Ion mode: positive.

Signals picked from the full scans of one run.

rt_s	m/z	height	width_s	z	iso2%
901	749.253	2.7e1	8	-	-
901	417.297	2.6e1	6	-	-
901	1255.507	2.6e1	4	1	-
901	665.259	2.4e1	3	-	-
901	619.256	8.5e1	4	-	-
901	686.250	7.7e1	8	-	-
901	704.255	7.0e1	7	-	-
901	708.254	5.8e1	3	-	-
901	668.239	4.3e1	3	-	-
901	367.328	4.0e1	11	-	-
901	433.282	3.7e1	7	-	-
901	722.269	3.7e1	5	-	-
901	339.286	2.9e1	4	-	-
902	701.244	8.2e1	7	-	-
902	694.283	8.0e1	8	-	-
902	1257.529	7.9e1	7	1	40
902	779.537	7.0e1	19	-	-
902	719.252	6.9e1	10	-	-
902	610.262	3.9e1	3	-	-
902	684.257	3.3e1	4	-	-
902	768.564	3.1e1	5	-	-
902	113.014	2.7e1	12	-	-
902	698.260	2.7e1	6	-	-
902	730.187	2.7e1	4	-	-
902	801.470	4.6e1	10	1	-
902	737.252	3.6e1	8	-	-
902	735.253	3.5e1	5	-	-
902	697.257	3.2e1	5	-	-
902	1091.514	3.2e1	8	1	-
902	494.323	3.0e1	6	-	-
902	729.188	2.9e1	7	-	-
902	607.264	2.4e1	5	-	-
903	656.270	9.4e1	9	1	-
903	699.261	7.4e1	8	-	-
903	691.235	6.2e1	8	-	-
903	385.343	5.9e1	3	-	-
903	140.994	3.8e1	6	-	-
903	112.515	2.4e1	12	-	-
903	717.252	5.7e1	6	-	-
903	721.265	5.3e1	7	-	-
903	117.960	5.2e1	32	-	-
903	1280.484	4.7e1	7	-	-
904	627.272	5.9e1	7	-	-
904	675.232	4.5e1	5	-	-
904	611.447	3.4e1	6	-	-
904	720.252	3.1e1	7	-	-
904	504.226	2.9e1	5	2	-
904	702.265	2.6e1	3	-	-
904	624.767	1.1e2	4	-	-
904	139.989	4.4e1	3	-	-
904	716.519	3.2e1	9	-	-
904	641.259	3.0e1	5	-	-
905	182.960	7.8e1	44	-	-
905	177.051	6.4e1	7	-	-
905	191.994	4.4e1	7	-	-
905	146.981	2.3e1	17	-	-
905	184.984	6.1e1	12	-	-
905	467.232	5.8e1	9	-	-
905	681.197	4.0e1	3	-	-
905	506.199	2.9e1	4	-	-
905	714.458	2.7e1	5	-	-
906	189.997	9.6e1	9	-	-
906	186.983	2.7e1	3	-	-
906	190.000	9.9e1	11	-	-
906	190.959	2.3e1	4	-	-
907	239.233	6.8e1	10	-	-
907	100.957	3.2e1	5	-	-
907	472.244	8.8e1	17	-	-
907	732.555	4.8e1	6	-	-
907	633.405	4.2e1	6	-	-
907	112.515	3.2e1	17	-	-
907	133.974	2.4e1	18	-	-
907	403.148	2.3e1	6	-	-
908	359.230	3.7e1	4	-	-
908	140.974	3.3e1	5	-	-
908	782.551	2.9e1	4	-	-
908	432.254	4.1e1	4	-	-
908	754.532	3.9e1	12	-	-
908	103.957	3.3e1	17	-	-
908	528.149	3.2e1	5	-	-
908	707.445	2.5e1	6	-	-
908	761.453	2.3e1	4	-	-
909	450.268	4.6e1	18	-	-
909	188.958	2.4e1	4	-	-
909	472.238	8.6e1	4	-	-
909	488.221	3.4e1	14	-	-
909	433.262	3.0e1	4	-	-
909	759.579	2.7e1	6	-	-
909	186.979	2.4e1	4	-	-
909	632.399	2.4e1	5	-	-
910	269.169	2.9e1	4	-	-
910	665.397	2.3e1	7	-	-
910	100.010	8.6e1	41	-	-
910	138.978	8.0e1	45	-	-
910	432.248	4.9e1	4	-	-
910	618.419	3.7e1	8	-	-
910	716.216	2.5e1	4	-	-
910	673.294	2.3e1	4	-	-
911	101.506	6.2e1	46	-	-
911	223.986	3.0e1	19	-	-
911	101.965	3.0e1	20	-	-
911	691.281	2.7e1	6	-	-
911	624.278	9.0e1	8	1	-
911	699.384	2.5e1	4	-	-
911	170.094	2.4e1	11	-	-
912	243.882	9.8e1	31	-	-
912	616.406	4.8e1	9	-	-
912	391.276	4.4e1	14	-	-
912	770.556	4.2e1	4	-	-
912	737.487	2.8e1	4	-	-
912	585.438	2.4e1	4	-	-
912	668.285	4.6e1	4	-	-
912	657.297	3.7e1	4	-	-
912	588.229	3.2e1	5	-	-
913	617.413	6.8e1	7	-	-
913	177.052	6.0e1	44	-	-
913	776.496	2.7e1	11	-	-
913	102.073	2.5e1	12	-	-
913	432.256	5.7e1	21	-	-
913	705.410	5.4e1	6	-	-
913	600.409	5.0e1	14	1	-
913	229.139	5.0e1	8	-	-
913	209.153	3.9e1	5	-	-
913	282.211	3.1e1	12	-	-
913	369.296	2.9e1	3	-	-
913	801.487	2.8e1	4	-	-
913	404.218	2.7e1	14	-	-
913	736.492	2.6e1	4	-	-
913	113.015	2.4e1	11	-	-
914	583.417	5.0e1	11	-	-
914	108.905	4.8e1	6	-	-
914	284.910	2.6e1	8	-	-
914	585.448	2.5e1	6	-	-
914	262.248	7.9e1	16	-	-
914	599.407	6.6e1	6	-	-
914	758.555	4.9e1	19	-	-
914	144.980	4.8e1	8	-	-
914	139.986	4.5e1	14	-	-
914	601.427	4.2e1	5	-	-
914	272.115	3.2e1	5	-	-
914	188.962	3.2e1	3	-	-
914	791.481	3.2e1	6	-	-
914	284.905	2.9e1	9	-	-
914	186.979	2.8e1	15	-	-
914	748.474	2.3e1	5	-	-
915	226.176	1.0e2	6	-	-
915	339.282	7.1e1	6	-	-
915	282.275	6.5e1	38	-	-
915	643.259	5.7e1	7	-	-
915	617.423	5.6e1	4	-	-
915	780.528	3.8e1	3	-	-
915	699.392	3.8e1	9	-	-
915	785.486	3.7e1	5	-	-
915	739.436	3.7e1	6	-	-
915	383.323	2.5e1	3	-	-
915	191.141	2.3e1	4	-	-
915	228.194	7.5e1	7	-	-
915	357.294	7.4e1	5	-	-
915	653.231	5.1e1	7	-	-
915	770.541	4.7e1	5	-	-
915	571.470	4.5e1	18	1	-
915	263.243	4.4e1	8	-	-
915	716.509	3.9e1	10	-	-
915	265.246	3.1e1	7	-	-
915	640.266	2.8e1	4	-	-
915	712.452	2.7e1	5	-	-
915	102.506	2.3e1	23	-	-
916	775.522	5.9e1	17	-	-
916	657.257	5.7e1	5	1	-
916	245.878	5.1e1	38	-	-
916	732.555	3.7e1	17	-	-
916	494.318	3.6e1	7	-	-
916	627.272	2.6e1	4	-	-
916	625.266	6.9e1	10	-	-
916	641.270	6.3e1	5	-	-
916	811.462	2.5e1	6	-	-
916	697.427	2.4e1	5	-	-
917	828.525	3.9e1	6	-	-
917	700.449	3.7e1	13	-	-
917	714.491	3.1e1	3	-	-
917	227.182	2.6e1	6	-	-
917	208.167	2.5e1	6	-	-
917	223.985	2.5e1	7	-	-
917	605.106	4.6e1	14	-	-
917	609.267	3.4e1	8	-	-
917	171.144	2.5e1	9	-	-
917	133.975	2.5e1	13	-	-
917	730.521	2.4e1	5	-	-
917	585.215	2.4e1	7	-	-
917	712.440	2.3e1	3	-	-
918	775.513	5.2e1	5	-	-
918	277.267	3.8e1	3	-	-
918	672.418	2.6e1	6	-	-
918	789.490	9.4e1	13	1	-
918	103.957	4.5e1	23	-	-
918	754.519	3.6e1	2	-	-
918	450.260	3.5e1	4	-	-
918	738.502	3.4e1	6	-	-
918	759.577	2.5e1	4	-	-
918	722.390	2.4e1	5	-	-
